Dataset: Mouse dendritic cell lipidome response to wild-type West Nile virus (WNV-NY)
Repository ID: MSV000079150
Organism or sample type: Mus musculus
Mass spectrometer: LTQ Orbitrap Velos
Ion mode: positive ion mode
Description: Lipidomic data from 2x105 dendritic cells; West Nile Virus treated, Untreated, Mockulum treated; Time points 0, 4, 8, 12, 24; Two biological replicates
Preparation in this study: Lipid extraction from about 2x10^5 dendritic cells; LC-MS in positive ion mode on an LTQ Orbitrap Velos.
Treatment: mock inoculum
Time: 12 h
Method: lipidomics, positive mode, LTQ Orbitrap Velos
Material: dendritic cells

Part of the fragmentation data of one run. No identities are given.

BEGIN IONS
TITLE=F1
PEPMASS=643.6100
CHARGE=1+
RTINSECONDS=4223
608.733 100
625.817 63
341.371 60
342.423 52
626.776 25
585.644 19
391.351 9
587.819 7
599.685 7
195.097 7
583.624 5
627.613 5
523.480 5
593.720 5
364.382 4
END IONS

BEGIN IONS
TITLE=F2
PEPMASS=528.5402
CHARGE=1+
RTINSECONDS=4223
298.919 100
510.513 75
273.747 50
108.897 48
394.829 48
252.042 46
276.340 43
277.948 38
END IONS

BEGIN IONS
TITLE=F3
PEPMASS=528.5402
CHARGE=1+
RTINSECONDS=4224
511.455 100
510.457 89
417.344 34
451.464 24
259.178 15
487.506 15
387.424 14
473.340 11
519.898 10
512.566 10
399.343 9
469.119 8
465.460 8
221.152 8
492.410 7
467.407 7
402.494 7
325.305 7
149.123 6
500.522 6
428.512 6
468.165 5
481.487 5
213.053 5
335.365 5
193.128 5
264.279 5
311.161 5
END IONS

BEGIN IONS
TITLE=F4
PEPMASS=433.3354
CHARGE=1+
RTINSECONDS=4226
275.086 100
289.210 99
141.035 71
415.364 61
127.091 57
85.104 43
320.943 36
377.051 34
307.252 27
148.992 22
322.931 20
293.209 20
99.116 17
416.315 16
424.990 9
321.932 5
273.720 4
279.345 4
373.428 4
END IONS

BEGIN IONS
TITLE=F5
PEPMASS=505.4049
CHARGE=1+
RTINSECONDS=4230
487.534 100
488.412 68
449.525 11
451.550 9
361.319 7
478.329 6
445.409 6
415.416 6
447.433 5
375.403 5
252.913 5
444.473 5
237.245 4
400.215 4
403.690 4
END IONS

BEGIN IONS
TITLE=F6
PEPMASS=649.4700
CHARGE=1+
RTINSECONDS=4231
442.410 100
441.523 55
592.557 43
443.350 12
386.364 10
385.349 8
593.530 7
591.706 6
347.274 6
348.290 6
END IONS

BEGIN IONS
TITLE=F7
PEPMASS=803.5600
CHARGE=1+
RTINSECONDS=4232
184.075 100
185.078 12
747.258 4
END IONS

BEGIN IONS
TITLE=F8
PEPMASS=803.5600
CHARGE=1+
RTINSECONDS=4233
219.161 100
184.061 84
785.742 79
220.091 74
662.694 74
747.282 62
786.520 55
784.988 32
750.445 31
730.375 29
768.263 28
731.746 28
748.392 24
743.202 22
773.590 22
760.675 17
551.240 16
706.515 15
744.781 13
729.404 13
653.194 12
745.633 12
473.334 11
757.728 11
672.992 11
185.129 11
709.292 11
685.671 11
END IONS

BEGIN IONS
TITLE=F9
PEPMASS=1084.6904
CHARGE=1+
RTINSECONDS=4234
972.506 100
916.442 49
860.383 25
971.502 12
804.316 12
915.438 9
859.372 7
END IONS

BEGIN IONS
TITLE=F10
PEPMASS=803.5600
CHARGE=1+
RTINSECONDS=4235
219.165 100
785.762 89
220.134 76
786.641 70
184.104 65
662.685 62
747.332 47
784.977 39
731.848 29
748.344 23
730.852 23
750.587 22
768.621 19
706.433 18
609.681 17
730.057 17
671.772 17
221.231 16
713.751 16
745.263 15
767.783 13
551.497 13
773.727 12
757.798 12
185.089 12
621.407 12
743.434 11
549.587 11
END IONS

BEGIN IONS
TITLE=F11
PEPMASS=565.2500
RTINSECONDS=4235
327.340 100
299.308 97
310.313 91
282.282 82
309.329 43
281.298 40
95.086 4
END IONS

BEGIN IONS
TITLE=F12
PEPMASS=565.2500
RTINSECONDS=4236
309.325 100
281.271 88
327.346 33
299.313 28
547.615 26
509.305 25
282.264 22
310.319 18
407.441 5
435.495 4
END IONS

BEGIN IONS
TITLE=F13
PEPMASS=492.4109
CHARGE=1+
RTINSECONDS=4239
228.234 100
282.280 56
95.087 51
109.102 50
97.102 38
279.052 32
459.969 31
468.022 31
438.037 30
END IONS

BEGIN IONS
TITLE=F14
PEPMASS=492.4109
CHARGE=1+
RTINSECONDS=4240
447.401 100
474.514 6
END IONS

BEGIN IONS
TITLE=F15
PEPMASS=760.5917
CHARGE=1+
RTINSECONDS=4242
184.024 100
505.191 16
281.061 9
742.796 9
743.642 7
282.046 5
509.330 5
283.036 5
504.215 4
END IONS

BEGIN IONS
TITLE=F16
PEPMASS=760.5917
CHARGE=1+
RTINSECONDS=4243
184.037 100
742.835 14
505.155 11
281.010 8
509.305 8
551.360 6
743.771 6
431.101 5
283.079 5
504.247 4
END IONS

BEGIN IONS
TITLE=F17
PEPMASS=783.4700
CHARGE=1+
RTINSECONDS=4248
407.412 100
766.204 92
409.429 84
408.466 58
390.400 26
723.618 25
340.045 24
184.063 19
342.007 18
764.789 15
724.613 12
341.018 9
523.590 8
509.469 7
642.689 5
406.194 5
537.471 5
589.545 5
195.023 5
766.993 4
725.918 4
538.660 4
600.618 4
END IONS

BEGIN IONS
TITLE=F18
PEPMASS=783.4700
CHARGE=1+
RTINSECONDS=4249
407.426 100
409.421 74
766.454 61
389.450 42
408.464 42
391.462 34
765.602 28
723.571 22
184.027 17
339.943 15
342.117 14
724.609 14
341.090 12
764.684 9
524.645 4
599.744 4
END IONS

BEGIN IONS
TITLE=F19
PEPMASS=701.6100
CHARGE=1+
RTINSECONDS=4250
431.345 100
683.595 80
430.361 66
359.306 37
358.321 32
429.358 26
357.311 18
377.293 12
376.343 9
375.314 6
269.288 5
END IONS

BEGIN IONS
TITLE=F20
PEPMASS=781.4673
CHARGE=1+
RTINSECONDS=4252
407.429 100
389.408 41
764.337 30
340.018 15
END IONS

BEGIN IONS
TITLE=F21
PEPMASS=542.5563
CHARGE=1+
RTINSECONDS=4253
542.563 100
525.483 84
524.646 34
507.413 29
495.466 20
291.318 6
514.521 6
486.148 6
289.911 6
483.570 6
465.408 6
353.251 5
283.325 5
318.358 5
534.022 4
459.473 4
523.853 4
275.178 4
367.258 4
492.459 4
497.118 4
400.392 3
485.104 3
END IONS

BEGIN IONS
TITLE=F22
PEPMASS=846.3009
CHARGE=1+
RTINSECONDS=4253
221.087 100
225.045 93
239.097 79
149.046 63
299.065 60
295.106 32
281.054 28
167.057 27
355.073 17
369.126 12
313.117 7
184.075 6
359.031 5
285.013 5
207.034 4
END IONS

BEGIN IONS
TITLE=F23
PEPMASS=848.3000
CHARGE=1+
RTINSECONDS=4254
225.045 100
221.087 79
149.046 72
239.097 58
299.065 42
167.057 28
227.041 22
226.045 21
281.054 19
222.087 18
184.075 18
301.062 18
223.083 17
240.098 16
241.094 15
300.065 13
150.045 8
151.043 8
295.106 7
283.051 7
355.074 7
285.014 6
282.054 6
169.054 4
END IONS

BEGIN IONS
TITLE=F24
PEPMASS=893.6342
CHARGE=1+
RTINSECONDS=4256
184.065 100
835.492 91
876.109 79
849.676 48
857.587 38
519.686 34
195.070 34
185.101 29
641.361 28
876.816 23
847.445 22
858.219 21
537.588 21
340.117 20
699.826 19
855.863 17
735.900 17
487.112 16
836.142 16
520.526 16
599.529 15
781.965 14
577.488 13
637.572 13
808.521 12
466.490 12
833.526 11
761.547 11
END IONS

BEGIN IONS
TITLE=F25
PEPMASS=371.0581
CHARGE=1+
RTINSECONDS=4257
329.048 100
195.014 24
353.095 18
295.018 11
311.014 10
259.202 8
355.147 5
268.946 4
END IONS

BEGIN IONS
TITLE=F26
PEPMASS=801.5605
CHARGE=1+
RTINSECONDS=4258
219.125 100
784.557 27
783.833 19
184.095 11
728.636 6
782.868 6
203.206 5
560.058 4
END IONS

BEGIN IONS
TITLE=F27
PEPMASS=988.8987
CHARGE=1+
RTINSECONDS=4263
970.897 100
971.857 94
736.643 50
923.706 46
953.862 38
577.495 36
896.442 36
851.700 35
932.603 35
689.755 34
858.835 32
823.382 31
605.521 30
592.362 28
877.805 28
522.648 27
841.227 25
952.826 23
881.560 22
431.506 20
547.520 19
778.726 19
528.313 19
554.849 18
764.621 18
658.490 17
733.457 17
837.172 16
END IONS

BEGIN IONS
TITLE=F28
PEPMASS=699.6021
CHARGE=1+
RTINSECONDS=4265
429.342 100
357.274 43
681.609 43
375.265 15
END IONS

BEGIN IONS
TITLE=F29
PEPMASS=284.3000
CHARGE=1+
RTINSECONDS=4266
267.249 100
266.237 62
249.258 49
248.275 28
256.317 19
158.170 13
247.251 7
228.274 5
127.153 4
END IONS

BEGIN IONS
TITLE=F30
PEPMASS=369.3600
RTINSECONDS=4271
243.223 100
287.341 88
233.261 82
161.164 82
135.096 67
259.233 59
257.244 57
189.159 55
203.181 55
147.114 51
273.280 50
215.183 44
149.104 41
175.158 37
229.219 36
247.234 33
217.185 33
351.202 33
219.225 29
245.222 25
271.262 20
285.291 19
201.142 16
179.183 16
163.154 15
327.258 15
123.149 12
109.125 12
END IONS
